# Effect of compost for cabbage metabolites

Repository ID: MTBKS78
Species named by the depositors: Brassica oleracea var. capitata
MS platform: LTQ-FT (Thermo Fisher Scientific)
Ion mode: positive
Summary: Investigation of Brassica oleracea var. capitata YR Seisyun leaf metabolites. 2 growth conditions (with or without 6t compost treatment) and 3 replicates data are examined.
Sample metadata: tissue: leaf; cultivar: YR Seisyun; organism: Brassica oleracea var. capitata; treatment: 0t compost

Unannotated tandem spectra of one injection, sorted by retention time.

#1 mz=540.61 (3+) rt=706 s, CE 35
MAJOR (>33%)	456.43 491.35 523.21 736.29
MODERATE (8-33%)	328.23 338.98 339.93 341.25 381.50 472.00 486.28 493.85 497.46 503.38 532.87 679.41 680.65 1065.79
MINOR (<8%)	180.04 243.97 262.34 327.37 449.71 494.89 742.33 789.49 936.08 1221.91

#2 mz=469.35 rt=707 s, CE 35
MAJOR (>33%)	253.21 364.05 403.80 422.87 428.02 433.32 451.00 451.98
MODERATE (8-33%)	156.23 191.32 288.91 294.11 296.10 297.38 335.44 337.22 338.03 340.10 355.62 375.81 379.22 403.04 404.89 406.94 424.86 431.20
MINOR (<8%)	394.21 426.56

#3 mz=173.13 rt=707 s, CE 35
MAJOR (>33%)	156.11
MODERATE (8-33%)	132.18 155.16
MINOR (<8%)	59.26 109.13 110.30 126.66 127.27 130.43 131.54 143.12 145.07 149.94

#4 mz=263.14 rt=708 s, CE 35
MAJOR (>33%)	132.14
MODERATE (8-33%)	86.23

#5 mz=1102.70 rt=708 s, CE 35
MAJOR (>33%)	665.27 666.38
MODERATE (8-33%)	339.12 485.25 486.24 607.31 608.34 647.31 648.30 892.38 1043.56 1044.43 1083.65 1084.58
MINOR (<8%)	391.35 487.28 504.31 505.31 514.28 598.48 632.20 745.42 833.53 891.40 893.42 971.52 989.63 1074.51

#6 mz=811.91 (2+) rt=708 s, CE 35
MAJOR (>33%)	680.25 736.94
MODERATE (8-33%)	666.32 681.04 723.09 788.37 1165.61
MINOR (<8%)	308.20 456.19 667.08 728.09 729.14 737.88 789.03 793.67 794.55 802.24 994.50 995.42 1065.60 1066.54 1067.55 1164.60 1166.57 1221.56 1222.56 1223.54 1359.55

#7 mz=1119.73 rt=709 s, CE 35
MAJOR (>33%)	676.07 775.79 987.31

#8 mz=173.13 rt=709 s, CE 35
MAJOR (>33%)	156.19
MODERATE (8-33%)	132.11 155.21
MINOR (<8%)	117.17 127.18 130.19 131.08 141.22 143.11 145.21 149.79 152.58 164.57

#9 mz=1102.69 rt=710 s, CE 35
MAJOR (>33%)	665.29 666.29
MODERATE (8-33%)	485.30 486.27 607.25 647.27 648.25 892.53 1043.40 1044.47 1083.55 1084.70
MINOR (<8%)	339.39 372.24 487.26 504.34 515.32 608.29 632.25 745.30 746.32 873.88 891.47 893.39 971.52 989.38 1073.49 1074.50

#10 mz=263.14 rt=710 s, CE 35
MAJOR (>33%)	132.17
MINOR (<8%)	86.19 216.99 245.11

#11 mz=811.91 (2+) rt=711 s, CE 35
MAJOR (>33%)	680.26 737.09
MODERATE (8-33%)	666.43 681.03 722.83 736.41 788.61 794.08 1165.54
MINOR (<8%)	308.27 671.61 723.60 728.14 738.06 789.51 793.28 802.22 994.52 995.43 1065.48 1066.55 1067.52 1164.55 1166.55 1167.70 1221.60 1222.61 1223.67

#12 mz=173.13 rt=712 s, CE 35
MAJOR (>33%)	156.15
MODERATE (8-33%)	132.14 155.07
MINOR (<8%)	59.24 108.96 110.22 127.11 130.23 131.33 141.34 145.20 149.56 164.54

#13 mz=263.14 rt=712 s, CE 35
MAJOR (>33%)	132.18
MODERATE (8-33%)	86.13
MINOR (<8%)	217.01 234.95 245.06

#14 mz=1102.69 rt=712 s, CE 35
MAJOR (>33%)	665.24 666.39 1084.70
MODERATE (8-33%)	339.23 485.31 486.28 647.35 648.36 891.55 892.40 971.49 989.36 1043.70 1044.46 1083.55
MINOR (<8%)	391.39 487.35 598.30 599.31 607.29 608.33 632.42 713.31 745.55 835.36 893.42 970.62 1074.51

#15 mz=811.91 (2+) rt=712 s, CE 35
MAJOR (>33%)	680.26 736.78 737.52
MODERATE (8-33%)	666.25 681.07 722.91 788.62 794.05 1164.55 1165.58 1166.62
MINOR (<8%)	308.19 667.02 671.73 723.64 727.77 728.53 793.30 801.96 802.63 994.47 995.49 1065.50 1066.49 1067.52 1221.75 1222.60 1223.58

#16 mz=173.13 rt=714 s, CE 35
MAJOR (>33%)	156.19
MODERATE (8-33%)	132.15 155.25
MINOR (<8%)	59.23 95.15 109.09 110.27 115.07 127.04 130.18 131.24 140.99 143.17 145.18 149.83 150.82 152.57 163.60 164.38

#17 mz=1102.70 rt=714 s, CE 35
MAJOR (>33%)	665.24 666.37
MODERATE (8-33%)	485.26 486.27 607.21 647.29 648.32 892.29 1043.39 1044.35 1083.61 1084.67
MINOR (<8%)	339.25 357.38 391.30 504.23 608.18 632.30 745.26 834.69 859.51 891.36 893.34 970.43 971.46 989.42 1073.55 1074.38

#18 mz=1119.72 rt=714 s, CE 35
MAJOR (>33%)	795.48

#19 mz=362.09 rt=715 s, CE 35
MAJOR (>33%)	136.08

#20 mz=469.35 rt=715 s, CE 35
MAJOR (>33%)	351.12 393.53 425.41 428.02 452.26 460.55
MODERATE (8-33%)	175.16 254.98 275.29 278.97 280.57 321.16 322.19 325.40 337.37 338.24 359.03 371.85 378.58 379.89 389.03 407.04 408.42 423.32 426.35 445.89 451.23
MINOR (<8%)	224.04

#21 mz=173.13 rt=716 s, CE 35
MAJOR (>33%)	156.10
MODERATE (8-33%)	132.14 155.11
MINOR (<8%)	89.12 100.20 109.17 110.22 115.01 117.10 127.11 130.23 131.29 141.09 143.17 145.09 152.41

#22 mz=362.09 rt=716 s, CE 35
MAJOR (>33%)	136.10

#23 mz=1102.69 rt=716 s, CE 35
MAJOR (>33%)	665.33 666.36 1084.57
MODERATE (8-33%)	339.25 485.39 486.27 647.28 648.39 892.46 1044.49
MINOR (<8%)	357.43 372.05 391.42 487.22 504.23 505.34 607.25 608.32 745.44 746.66 874.38 891.48 893.48 970.51 971.55 989.43 1043.48 1083.56

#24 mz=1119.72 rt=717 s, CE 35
MAJOR (>33%)	1101.65

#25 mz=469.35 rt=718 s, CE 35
MAJOR (>33%)	350.98
MODERATE (8-33%)	136.06 311.62 338.13 350.18 371.19 389.01 414.69 435.69 451.23
MINOR (<8%)	139.25 213.34 235.28 284.17 305.02 307.31 307.95 322.23 324.51 332.46 341.16 342.99 380.12 427.45 428.10 432.84 437.47 453.22

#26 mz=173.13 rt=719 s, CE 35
MAJOR (>33%)	156.14
MODERATE (8-33%)	132.03 155.33
MINOR (<8%)	59.24 99.22 117.20 127.13 130.38 131.32 141.04 145.25 149.91 163.70

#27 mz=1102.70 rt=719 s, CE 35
MAJOR (>33%)	647.26 665.23 666.38 1084.68
MODERATE (8-33%)	485.25 486.34 607.33 648.33 892.42 893.45 971.52 989.37 1044.48
MINOR (<8%)	339.14 357.06 372.16 391.23 487.32 536.28 598.42 608.33 632.46 762.52 860.38 891.26 1043.43 1074.59 1083.50

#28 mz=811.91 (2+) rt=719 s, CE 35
MAJOR (>33%)	680.24 736.94
MODERATE (8-33%)	666.42 681.06 722.99 788.39 789.10 794.15 1165.63
MINOR (<8%)	308.19 439.17 456.21 667.54 727.72 728.56 737.97 764.48 793.33 802.18 995.54 1065.53 1066.53 1067.51 1164.52 1166.64 1221.52 1222.59 1223.55

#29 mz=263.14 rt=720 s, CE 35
MAJOR (>33%)	132.11
MODERATE (8-33%)	86.20
MINOR (<8%)	245.18

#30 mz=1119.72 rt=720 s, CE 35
MAJOR (>33%)	873.41 1088.53
MODERATE (8-33%)	681.50

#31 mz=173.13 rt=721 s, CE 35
MAJOR (>33%)	156.22
MODERATE (8-33%)	132.04 155.24
MINOR (<8%)	59.23 109.20 127.11 130.46 131.15 143.01 145.10 149.75 163.93

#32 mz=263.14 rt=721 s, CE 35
MAJOR (>33%)	132.10
MODERATE (8-33%)	86.17

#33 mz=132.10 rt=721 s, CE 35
MAJOR (>33%)	86.13

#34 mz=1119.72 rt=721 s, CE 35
MAJOR (>33%)	878.61

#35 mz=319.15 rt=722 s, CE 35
MAJOR (>33%)	132.11
MINOR (<8%)	188.09 203.14 273.19 275.10 301.23

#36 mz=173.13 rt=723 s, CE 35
MAJOR (>33%)	156.12
MODERATE (8-33%)	132.02 145.13 155.21
MINOR (<8%)	59.26 102.35 108.95 116.03 117.07 127.20 128.93 130.27 131.17 138.16 141.14 143.36 163.68

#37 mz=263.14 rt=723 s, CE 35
MAJOR (>33%)	132.11
MODERATE (8-33%)	86.15

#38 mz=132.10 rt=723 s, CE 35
MAJOR (>33%)	86.11

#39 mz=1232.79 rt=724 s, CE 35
MAJOR (>33%)	855.42 1093.50

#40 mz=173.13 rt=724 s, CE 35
MAJOR (>33%)	156.18
MODERATE (8-33%)	132.15 155.15
MINOR (<8%)	59.19 95.24 99.04 110.17 115.12 117.17 127.15 130.19 131.24 143.26 145.19

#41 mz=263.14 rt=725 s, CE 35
MAJOR (>33%)	132.13
MODERATE (8-33%)	86.17

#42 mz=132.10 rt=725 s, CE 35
MAJOR (>33%)	86.16

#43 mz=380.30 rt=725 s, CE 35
MAJOR (>33%)	311.93
MODERATE (8-33%)	248.99
MINOR (<8%)	173.02

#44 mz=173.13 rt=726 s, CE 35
MAJOR (>33%)	156.20
MODERATE (8-33%)	132.13 155.15
MINOR (<8%)	59.15 100.27 117.28 127.10 130.15 131.31 143.19 145.14 150.02 163.60

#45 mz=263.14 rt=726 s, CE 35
MAJOR (>33%)	132.15
MODERATE (8-33%)	86.15

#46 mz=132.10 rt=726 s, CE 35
MAJOR (>33%)	86.12

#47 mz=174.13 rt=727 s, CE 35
MAJOR (>33%)	114.15 156.08 157.17
MODERATE (8-33%)	128.23 130.09 131.45 132.21 142.03
MINOR (<8%)	82.15 84.22 88.36 102.18 110.20 117.24 118.05 129.01 133.02 144.18 145.17 146.21 147.27 153.30 159.04 164.45 165.23

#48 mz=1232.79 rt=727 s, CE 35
MAJOR (>33%)	968.77 1022.92
MODERATE (8-33%)	1039.67

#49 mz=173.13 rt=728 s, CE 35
MAJOR (>33%)	156.21
MODERATE (8-33%)	132.10 145.15 155.28
MINOR (<8%)	59.14 77.13 91.20 110.25 115.12 116.24 117.15 127.06 130.16 131.12 143.19 150.70 163.77

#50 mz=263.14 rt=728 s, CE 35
MAJOR (>33%)	132.13
MODERATE (8-33%)	86.23

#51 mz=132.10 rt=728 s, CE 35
MAJOR (>33%)	86.11
